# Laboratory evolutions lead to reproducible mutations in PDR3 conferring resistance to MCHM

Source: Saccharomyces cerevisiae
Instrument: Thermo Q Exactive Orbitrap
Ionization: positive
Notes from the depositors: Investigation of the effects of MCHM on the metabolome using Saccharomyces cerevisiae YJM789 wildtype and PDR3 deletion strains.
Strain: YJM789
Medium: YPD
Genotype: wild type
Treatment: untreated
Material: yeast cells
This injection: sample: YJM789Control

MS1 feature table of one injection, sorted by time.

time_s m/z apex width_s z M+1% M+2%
150 112.018 6.6e5 21 - - -
150 95.061 5.5e5 6 - - -
150 185.608 5.4e5 6 - - -
150 229.652 5.0e5 9 - - -
150 243.656 4.6e5 4 - - -
150 208.635 4.5e5 5 - - -
150 243.650 4.2e5 6 - - -
150 357.250 4.2e5 3 - - -
150 371.213 3.5e5 4 - - -
150 138.066 2.2e5 6 - - -
150 103.070 2.1e5 51 - - -
151 345.225 2.4e6 4 1 13 -
151 86.076 2.0e6 5 - - -
151 230.621 2.0e6 4 2 27 -
151 168.077 1.8e6 8 - - -
151 197.101 1.7e6 5 - - -
151 106.087 1.2e6 5 - - -
151 88.562 1.2e6 5 - - -
151 214.051 1.1e6 5 - - -
151 74.024 1.1e6 9 - - -
151 447.198 1.0e6 3 - - -
151 65.560 8.4e5 3 - - -
151 73.064 7.8e5 5 - - -
151 178.059 7.6e5 6 - - -
151 87.080 6.8e5 4 - - -
151 176.563 4.3e5 10 - - -
151 86.073 4.1e5 5 - - -
151 136.056 3.9e5 3 - - -
151 460.233 3.4e5 3 - - -
151 547.399 3.2e5 12 - - -
151 138.995 2.7e5 20 - - -
151 331.191 2.7e5 47 - - -
151 156.150 2.1e6 4 - - -
151 209.127 9.4e5 8 - - -
151 72.081 7.4e5 14 - - -
151 157.108 5.6e5 5 - - -
151 444.220 4.5e5 4 - - -
151 212.116 4.3e5 6 - - -
151 275.044 4.2e5 4 - - -
151 131.129 3.7e5 4 - - -
151 89.066 3.0e5 4 - - -
151 90.009 2.7e5 6 - - -
152 128.077 2.0e6 4 - - -
152 307.084 2.0e6 9 2 33 -
152 89.507 1.9e6 3 - - -
152 83.059 1.0e6 20 - - -
152 205.073 8.9e5 4 - - -
152 263.635 8.4e5 6 - - -
152 223.653 4.0e5 6 - - -
152 111.056 3.0e5 17 - - -
152 61.049 2.3e5 22 - - -
153 257.161 2.1e6 5 2 18 -
153 114.595 1.5e6 3 - - -
153 327.190 1.2e6 4 - - -
153 127.069 7.3e5 4 - - -
153 192.106 6.6e5 7 - - -
153 195.129 6.1e5 8 - - -
153 175.145 5.5e5 4 - - -
153 178.600 5.3e5 10 - - -
153 158.111 3.6e5 3 - - -
153 315.176 3.4e5 6 - - -
153 419.192 3.3e5 3 - - -
153 198.066 2.9e5 6 - - -
153 199.606 2.1e5 4 - - -
154 67.055 2.1e6 5 - - -
154 72.073 1.7e6 5 - - -
154 450.251 1.7e6 5 2 52 -
154 223.626 1.2e6 4 - - -
154 317.219 1.1e6 6 - - -
154 408.199 1.1e6 4 2 37 -
154 81.521 8.3e5 14 - - -
154 201.627 6.7e5 16 - - -
154 171.574 6.4e5 3 - - -
154 179.626 6.2e5 6 - - -
154 236.642 5.6e5 9 - - -
154 447.227 4.6e5 7 - - -
154 446.243 4.3e5 3 - - -
154 347.138 3.6e5 3 - - -
154 131.084 3.2e5 6 - - -
154 72.070 3.2e5 4 - - -
154 160.074 2.9e5 3 - - -
154 103.579 2.9e5 3 - - -
154 82.066 2.7e5 4 - - -
154 114.559 2.3e5 7 - - -
154 389.251 1.9e5 5 - - -
154 613.158 1.9e5 5 - - -
155 181.126 1.7e6 10 2 20 -
155 101.108 1.3e6 5 - - -
155 95.072 8.9e5 6 - - -
155 100.592 8.4e5 5 - - -
155 391.186 7.5e5 5 - - -
155 247.038 7.4e5 5 - - -
155 51.560 6.5e5 5 - - -
155 156.587 6.1e5 6 - - -
155 92.586 6.1e5 5 - - -
155 389.239 6.0e5 9 - - -
155 121.105 4.9e5 3 - - -
155 115.586 4.1e5 5 - - -
155 568.837 3.5e5 3 - - -
155 243.145 3.4e5 3 - - -
155 312.167 3.2e5 6 - - -
155 391.284 2.9e5 12 - - -
155 170.093 2.8e5 4 - - -
155 414.271 2.2e5 7 - - -
155 265.171 2.1e5 4 - - -
155 262.173 1.7e5 5 - - -
155 117.066 1.7e5 8 - - -
155 195.603 1.5e6 5 - - -
155 314.674 9.2e5 6 - - -
155 275.071 8.8e5 3 - - -
155 134.094 6.4e5 5 - - -
155 361.183 6.4e5 4 - - -
155 171.113 5.9e5 4 - - -
155 361.245 4.9e5 9 - - -
155 390.198 4.0e5 5 - - -
155 138.099 3.9e5 4 - - -
155 112.076 2.1e5 3 - - -
155 268.176 1.8e5 6 - - -
155 233.022 1.6e5 4 - - -
156 338.183 7.3e5 5 - - -
156 222.645 7.3e5 10 - - -
156 472.708 6.2e5 5 - - -
156 230.642 4.2e5 10 - - -
156 114.055 4.0e5 29 - - -
156 241.130 3.4e5 7 - - -
156 214.119 3.2e5 10 - - -
156 444.281 2.5e5 8 - - -
156 180.087 2.4e5 9 - - -
156 157.097 2.3e5 5 - - -
156 156.042 2.2e5 5 - - -
156 357.213 2.2e5 5 - - -
156 400.255 2.1e5 3 - - -
156 189.124 1.8e5 11 - - -
156 97.040 1.6e5 8 - - -
157 102.128 2.3e6 95 - - -
157 224.606 2.1e6 4 2 20 -
157 98.985 1.8e6 57 - - -
157 331.209 1.6e6 5 - - -
157 140.011 1.5e6 52 - - -
157 121.069 9.3e5 6 - - -
157 169.595 7.8e5 4 - - -
157 133.061 5.4e5 18 - - -
157 200.632 4.8e5 6 - - -
157 448.204 4.5e5 3 - - -
157 724.380 3.8e5 4 2 90 -
157 626.776 3.1e5 3 - - -
157 260.172 3.1e5 3 - - -
157 418.266 2.2e5 5 - - -
157 130.159 1.7e5 8 - - -
157 380.337 1.7e5 9 - - -
158 202.598 1.6e6 4 - - -
158 556.321 1.6e6 7 1 25 -
158 528.315 1.3e6 5 1 26 -
158 124.096 1.2e6 5 - - -
158 117.139 1.0e6 5 - - -
158 202.119 6.3e5 11 - - -
158 123.089 6.2e5 4 - - -
158 124.087 4.2e5 3 - - -
158 144.609 3.7e5 6 - - -
158 237.637 2.7e5 11 - - -
158 375.236 2.7e5 7 - - -
158 459.600 2.7e5 7 - - -
158 283.140 2.5e5 6 - - -
158 274.151 2.3e5 4 - - -
158 118.123 1.9e5 10 - - -
158 182.081 1.7e5 8 - - -
159 128.071 2.4e6 7 - - -
159 264.661 2.2e6 6 2 25 -
159 308.687 2.1e6 4 2 31 -
159 231.601 1.3e6 6 - - -
159 249.145 1.3e6 6 - - -
159 310.177 1.3e6 5 - - -
159 143.100 1.2e6 5 - - -
159 411.235 1.1e6 4 2 42 -
159 253.117 7.7e5 5 - - -
159 176.105 5.8e5 6 - - -
159 249.619 5.7e5 8 - - -
159 416.196 5.5e5 4 - - -
159 404.189 3.6e5 3 - - -
159 497.283 2.7e5 5 - - -
159 573.818 2.6e5 3 - - -
159 403.231 2.6e5 7 - - -
159 136.076 2.6e5 10 - - -
159 243.027 2.2e5 14 - - -
159 132.035 1.9e5 8 - - -
159 237.158 1.9e5 6 - - -
159 292.625 1.6e6 4 - - -
159 155.592 1.2e6 6 - - -
159 242.562 9.6e5 5 - - -
159 343.185 9.0e5 4 - - -
159 236.648 6.1e5 10 - - -
159 724.410 5.3e5 5 1 40 -
159 397.220 3.7e5 5 - - -
159 472.288 3.3e5 9 - - -
159 269.137 2.5e5 3 - - -
159 261.037 2.5e5 18 - - -
159 256.176 1.6e5 5 - - -
160 285.120 2.2e6 4 - - -
160 717.890 1.8e6 3 2 78 -
160 319.162 1.3e6 6 - - -
160 160.085 1.3e6 8 - - -
160 301.667 1.0e6 4 2 30 -
160 209.637 7.5e5 9 - - -
160 337.198 7.3e5 3 - - -
160 657.322 3.4e5 3 - - -
160 250.166 3.3e5 5 - - -
160 313.649 3.1e5 4 - - -
160 480.207 2.8e5 4 - - -
160 217.105 1.9e5 9 - - -
161 188.116 2.2e6 8 2 18 -
161 363.711 1.7e6 5 2 39 -
161 271.104 1.4e6 4 - - -
161 379.694 1.4e6 4 2 35 -
161 303.203 1.3e6 5 - - -
161 438.738 1.0e6 4 2 56 -
161 221.109 1.0e6 3 - - -
161 243.158 1.0e6 6 - - -
161 337.172 7.8e5 4 - - -
161 553.766 7.7e5 3 - - -
161 169.090 7.0e5 3 - - -
161 223.635 6.7e5 10 - - -
161 361.701 6.1e5 3 - - -
161 266.148 5.6e5 6 - - -
161 278.676 5.4e5 2 - - -
161 374.240 4.6e5 8 - - -
161 199.624 4.0e5 6 - - -
161 180.598 3.9e5 4 - - -
161 235.142 3.0e5 4 - - -
161 207.111 3.0e5 6 - - -
161 216.632 2.9e5 6 - - -
161 172.619 2.8e5 3 - - -
161 229.634 2.4e5 7 - - -
161 129.074 1.8e5 5 - - -
162 222.614 1.5e6 4 - - -
162 164.111 1.5e6 3 - - -
162 192.598 1.1e6 4 - - -
162 237.619 1.0e6 4 - - -
162 146.081 9.5e5 13 - - -
162 83.058 9.2e5 18 - - -
162 644.337 8.8e5 4 - - -
162 102.536 8.4e5 15 - - -
162 252.637 8.2e5 5 - - -
162 181.108 6.8e5 7 - - -
162 584.341 6.5e5 3 - - -
162 188.122 5.7e5 9 - - -
162 120.081 5.3e5 6 - - -
162 375.224 4.9e5 8 - - -
162 655.378 4.8e5 2 - - -
162 177.103 4.0e5 3 - - -
162 246.616 3.5e5 4 - - -
162 444.221 3.2e5 3 - - -
162 259.645 3.1e5 5 - - -
162 208.635 2.9e5 7 - - -
162 178.071 2.7e5 29 - - -
162 384.188 2.6e5 5 - - -
162 90.508 2.4e5 7 - - -
162 388.255 2.2e5 5 - - -
162 100.076 1.9e5 5 - - -
162 361.209 1.9e5 6 - - -
163 279.666 1.5e6 4 - - -
163 432.246 1.3e6 4 - - -
163 324.172 1.3e6 4 - - -
163 347.229 1.1e6 6 1 16 -
163 232.603 1.1e6 3 - - -
163 194.632 9.9e5 6 - - -
163 134.574 8.1e5 5 - - -
163 280.638 6.6e5 3 - - -
163 114.563 6.4e5 4 - - -
163 198.088 4.1e5 4 - - -
163 143.118 4.0e5 6 - - -
163 406.225 3.7e5 4 - - -
163 230.630 3.5e5 12 - - -
163 274.158 2.3e5 3 - - -
163 324.154 1.7e6 4 - - -
163 308.669 1.1e6 3 - - -
163 419.214 9.1e5 2 - - -
163 554.305 8.6e5 3 - - -
163 238.640 8.3e5 7 2 22 -
163 313.631 7.4e5 3 - - -
163 338.177 6.8e5 4 - - -
163 625.343 6.5e5 2 - - -
163 188.176 6.2e5 10 - - -
163 185.614 5.3e5 4 - - -
163 245.648 5.1e5 6 - - -
163 303.654 4.8e5 3 - - -
163 194.619 4.2e5 8 - - -
163 259.141 3.4e5 8 - - -
163 171.593 2.6e5 3 - - -
163 83.072 2.2e5 12 - - -
163 662.839 2.2e5 3 - - -
163 187.108 2.0e5 6 - - -
163 402.246 1.9e5 13 - - -
164 446.736 2.3e6 4 2 47 -
164 263.653 1.7e6 4 - - -
164 597.337 1.6e6 3 - - -
164 342.178 1.5e6 4 - - -
164 202.629 9.6e5 6 - - -
164 107.554 9.2e5 5 - - -
164 350.685 8.5e5 4 - - -
164 223.142 6.7e5 6 - - -
164 690.344 6.5e5 3 - - -
164 196.095 6.0e5 6 - - -
164 209.619 5.3e5 7 - - -
164 526.299 4.5e5 3 - - -
164 195.111 4.0e5 8 - - -
164 158.105 3.0e5 6 - - -
164 265.140 2.5e5 6 - - -
164 186.019 1.9e5 13 - - -
165 151.097 2.0e6 6 - - -
165 128.068 1.4e6 3 - - -
165 400.231 1.2e6 4 - - -
165 193.624 1.2e6 4 - - -
165 129.066 1.1e6 4 - - -
165 322.181 1.0e6 3 - - -
165 229.130 8.5e5 4 - - -
165 236.150 7.5e5 11 - - -
165 216.135 5.9e5 7 - - -
165 198.106 5.8e5 4 - - -
165 440.238 5.6e5 5 2 56 -
165 214.096 4.3e5 4 - - -
165 267.150 4.3e5 6 - - -
165 202.624 4.2e5 6 - - -
165 672.826 4.1e5 3 - - -
165 431.215 4.1e5 5 - - -
165 259.153 3.6e5 11 - - -
165 260.142 3.4e5 8 - - -
166 321.185 2.4e6 3 2 39 -
166 290.146 2.0e6 9 1 11 -
166 123.582 1.5e6 5 - - -
166 301.187 1.5e6 5 - - -
166 270.120 1.3e6 3 - - -
166 193.611 1.0e6 5 - - -
166 400.219 1.0e6 4 - - -
166 257.143 9.4e5 4 - - -
166 288.653 9.1e5 4 - - -
166 308.177 8.4e5 3 - - -
166 229.143 7.9e5 5 - - -
166 634.320 5.9e5 3 - - -
166 340.180 5.4e5 3 - - -
166 231.140 4.9e5 6 - - -
166 245.137 4.6e5 11 - - -
166 224.642 4.2e5 4 - - -
166 235.081 4.1e5 3 - - -
166 222.117 3.4e5 4 - - -
166 226.617 2.8e5 3 - - -
166 245.635 1.9e5 4 - - -
167 221.625 1.7e6 4 - - -
167 414.222 1.1e6 4 - - -
167 252.145 8.4e5 6 - - -
167 272.658 7.4e5 3 - - -
167 215.127 6.7e5 6 - - -
167 238.148 5.5e5 9 - - -
167 287.664 5.3e5 9 - - -
167 381.693 4.4e5 3 - - -
167 139.098 4.2e5 3 - - -
167 332.169 4.1e5 4 - - -
167 383.204 3.0e5 4 - - -
168 456.233 2.4e6 4 2 54 -
168 200.076 1.7e6 4 - - -
168 122.058 1.4e6 3 - - -
168 231.632 1.3e6 5 - - -
168 570.300 1.2e6 3 - - -
168 437.207 9.7e5 4 - - -
168 414.235 8.7e5 3 - - -
168 399.145 8.6e5 4 - - -
168 306.167 7.9e5 5 - - -
168 682.364 7.3e5 4 - - -
168 110.081 6.1e5 3 - - -
168 298.097 6.1e5 3 - - -
168 432.221 2.2e6 4 - - -
168 262.140 1.9e6 6 - - -
168 528.770 1.2e6 3 2 59 -
168 117.076 1.2e6 4 - - -
168 173.608 1.2e6 6 - - -
168 131.574 1.1e6 6 - - -
168 180.616 1.1e6 8 - - -
168 544.273 1.1e6 3 - - -
168 150.090 1.1e6 5 - - -
168 146.081 8.8e5 6 - - -
168 309.166 8.5e5 7 - - -
168 129.582 8.4e5 3 - - -
168 428.200 8.3e5 4 - - -
168 152.087 7.5e5 5 - - -
168 403.699 6.6e5 4 - - -
168 164.093 5.9e5 4 - - -
168 207.627 5.4e5 3 - - -
168 228.596 5.3e5 6 - - -
168 387.170 4.8e5 3 - - -
168 244.130 4.7e5 7 - - -
168 442.733 4.6e5 3 - - -
168 407.209 4.2e5 4 - - -
168 381.846 4.2e5 3 - - -
168 448.236 4.1e5 4 - - -
168 224.624 3.4e5 6 - - -
168 103.072 3.3e5 4 - - -
168 360.224 3.2e5 6 - - -
168 664.116 2.5e5 4 - - -
169 159.095 2.4e6 6 2 12 -
169 275.172 1.9e6 7 - - -
169 129.576 1.4e6 4 - - -
